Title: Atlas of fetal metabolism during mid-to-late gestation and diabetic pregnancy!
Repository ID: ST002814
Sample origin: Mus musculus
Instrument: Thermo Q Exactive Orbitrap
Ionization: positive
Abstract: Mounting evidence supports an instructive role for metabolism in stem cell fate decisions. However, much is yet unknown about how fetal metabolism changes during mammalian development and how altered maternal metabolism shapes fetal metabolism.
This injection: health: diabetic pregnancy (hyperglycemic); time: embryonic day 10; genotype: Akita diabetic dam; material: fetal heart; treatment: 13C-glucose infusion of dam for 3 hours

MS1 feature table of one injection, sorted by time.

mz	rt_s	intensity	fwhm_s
116.0531	346	2.3e5	16
394.0935	346	6.3e4	22
270.0742	346	4.8e4	22
521.2273	346	4.0e4	35
187.0718	346	2.9e4	73
194.1028	349	1.3e5	31
400.1156	349	1.2e5	22
267.1202	349	1.2e5	19
113.1083	349	8.7e4	22
203.1395	349	8.0e4	28
350.1560	349	6.3e4	16
420.0898	349	5.2e4	22
337.1611	349	4.1e4	22
90.0921	349	3.8e4	61
257.0748	349	2.8e4	28
404.9858	349	2.7e4	44
325.1067	352	6.3e4	19
752.3689	352	5.4e4	29
456.1044	352	2.5e4	19
260.9905	352	2.3e4	12
190.0502	352	1.9e4	22
354.2028	356	1.3e5	29
219.0194	356	6.6e4	25
482.1561	356	5.9e4	25
786.1632	356	3.9e4	16
150.1129	356	2.7e4	28
245.1247	356	2.6e4	22
428.2400	356	2.3e4	22
189.1237	359	2.5e5	29
117.0709	359	2.2e5	16
194.1182	359	9.9e4	297
120.1023	359	8.7e4	22
284.0992	359	8.3e4	32
731.2398	359	6.2e4	19
253.1164	359	5.4e4	13
498.2813	359	4.9e4	29
221.0175	359	3.7e4	22
260.1973	359	3.6e4	29
298.0968	359	2.0e4	19
250.0515	362	1.9e5	58
343.2346	362	1.3e5	19
286.1764	362	9.5e4	32
154.0268	362	6.8e4	22
155.1547	362	5.6e4	32
157.0977	362	5.2e4	51
422.1594	362	3.8e4	32
211.1057	362	3.5e4	19
445.1656	362	3.1e4	42
329.0056	362	3.0e4	111
173.0924	365	2.0e5	35
160.0348	365	8.6e4	26
162.0548	365	8.3e4	32
172.1208	365	7.1e4	19
309.1481	365	6.6e4	32
215.1759	365	4.6e4	29
147.0444	365	4.2e4	19
277.1998	365	2.5e4	66
116.0797	368	3.1e5	16
116.0774	368	2.9e5	29
143.0819	368	1.8e5	26
115.0509	368	1.2e5	26
248.1245	368	9.7e4	26
297.1452	368	7.4e4	23
224.0922	368	4.9e4	46
288.2032	368	4.8e4	35
116.0886	372	3.1e5	23
146.0814	372	2.1e5	26
122.0455	372	1.1e5	19
226.0455	372	9.5e4	23
219.1343	372	6.7e4	38
393.1697	372	6.6e4	26
204.0636	372	6.4e4	23
122.0983	372	5.7e4	23
369.2137	372	5.2e4	32
182.0774	372	5.0e4	23
200.0590	372	4.9e4	26
116.0443	372	4.8e4	35
119.0495	372	4.4e4	29
572.2385	372	4.4e4	23
122.0631	372	3.7e4	23
182.0165	372	3.5e4	13
136.0761	375	2.5e5	32
162.0817	375	1.4e5	20
160.0791	375	1.0e5	26
244.1296	375	7.7e4	26
279.1016	375	6.4e4	23
622.2211	375	6.0e4	19
123.0787	375	5.5e4	20
358.2707	375	5.3e4	23
220.0375	375	2.8e4	19
254.1240	378	1.5e5	26
198.0894	378	1.1e5	26
161.0923	378	1.1e5	29
122.1172	378	9.9e4	20
161.1308	378	6.7e4	20
153.1389	378	5.5e4	20
155.0432	378	4.1e4	23
533.2283	378	2.5e4	36
162.1438	381	1.7e5	32
201.1238	381	1.5e5	26
571.2061	381	1.2e5	29
160.1407	381	1.0e5	19
160.1279	381	1.0e5	23
160.1135	381	1.0e5	16
203.1032	381	8.5e4	29
353.1561	381	7.0e4	19
160.1062	381	5.8e4	19
616.1773	381	5.1e4	118
123.0447	381	4.7e4	29
419.1667	381	4.0e4	16
178.1078	381	4.0e4	23
272.0805	381	3.9e4	23
593.1872	381	3.6e4	26
160.1478	381	3.4e4	19
97.9921	381	3.2e4	55
344.1346	381	2.5e4	42
162.1224	385	3.1e5	29
197.0901	385	1.9e5	20
188.0357	385	1.5e5	20
552.2343	385	9.5e4	26
160.0815	385	7.6e4	13
123.0409	385	6.5e4	99
122.0467	385	5.6e4	16
148.0430	385	4.5e4	20
112.0763	385	2.7e4	16
212.1282	388	1.1e5	36
385.1294	388	1.0e5	23
152.0477	388	7.8e4	233
276.0486	388	5.8e4	26
238.1918	388	5.7e4	23
154.0502	388	4.1e4	23
243.1093	388	3.2e4	23
84.0816	388	1.6e4	16
238.0927	391	2.4e5	36
247.1295	391	1.6e5	19
360.2498	391	1.0e5	16
341.1562	391	8.5e4	19
364.1180	391	6.9e4	19
471.1631	391	4.7e4	26
257.1500	391	3.4e4	80
150.0764	391	2.6e4	32
171.1004	391	2.6e4	23
131.0821	391	2.3e4	19
118.0692	391	1.4e4	16
212.0641	394	8.2e4	16
139.0183	394	7.1e4	42
432.1075	394	3.9e4	20
181.0087	394	3.9e4	16
243.0008	394	3.9e4	16
473.3345	394	3.5e4	23
89.0354	394	2.4e4	20
314.1004	394	2.3e4	13
380.1107	394	1.8e4	13
118.1207	394	1.6e4	13
221.0191	398	2.0e5	20
192.1236	398	1.6e5	23
302.1005	398	1.4e5	20
149.1289	398	8.1e4	23
175.0971	398	6.5e4	23
164.0670	398	5.9e4	36
157.0865	398	4.8e4	29
342.2029	398	3.5e4	16
197.0791	398	3.1e4	13
262.0458	398	3.1e4	13
100.0764	398	3.0e4	52
408.1663	398	2.7e4	16
276.1447	398	2.6e4	13
344.0917	398	2.5e4	23
298.9962	398	2.3e4	13
236.9929	398	2.3e4	13
252.1449	398	2.2e4	16
123.0559	398	1.9e4	26
184.1338	398	1.8e4	39
180.0448	398	1.3e4	13
315.1590	401	1.9e5	36
269.0401	401	1.3e5	20
212.0121	401	1.1e5	13
204.0985	401	7.7e4	26
118.0531	401	2.1e4	16
291.0221	401	1.9e4	16
128.0572	401	1.6e4	13
365.2077	401	1.4e4	20
235.0931	404	9.9e4	19
211.0890	404	9.0e4	16
262.1292	404	6.6e4	23
210.0768	404	4.8e4	29
352.1022	404	3.9e4	32
430.1266	404	3.1e4	23
334.1404	404	2.5e4	16
275.1356	404	2.4e4	16
408.1444	407	1.6e5	29
286.1151	407	1.4e5	26
220.1184	407	9.8e4	22
309.0425	407	9.1e4	13
286.1501	407	8.1e4	16
221.0428	407	7.2e4	16
277.0145	407	6.5e4	22
203.0919	407	6.3e4	19
212.1186	407	6.2e4	32
718.0235	407	5.2e4	26
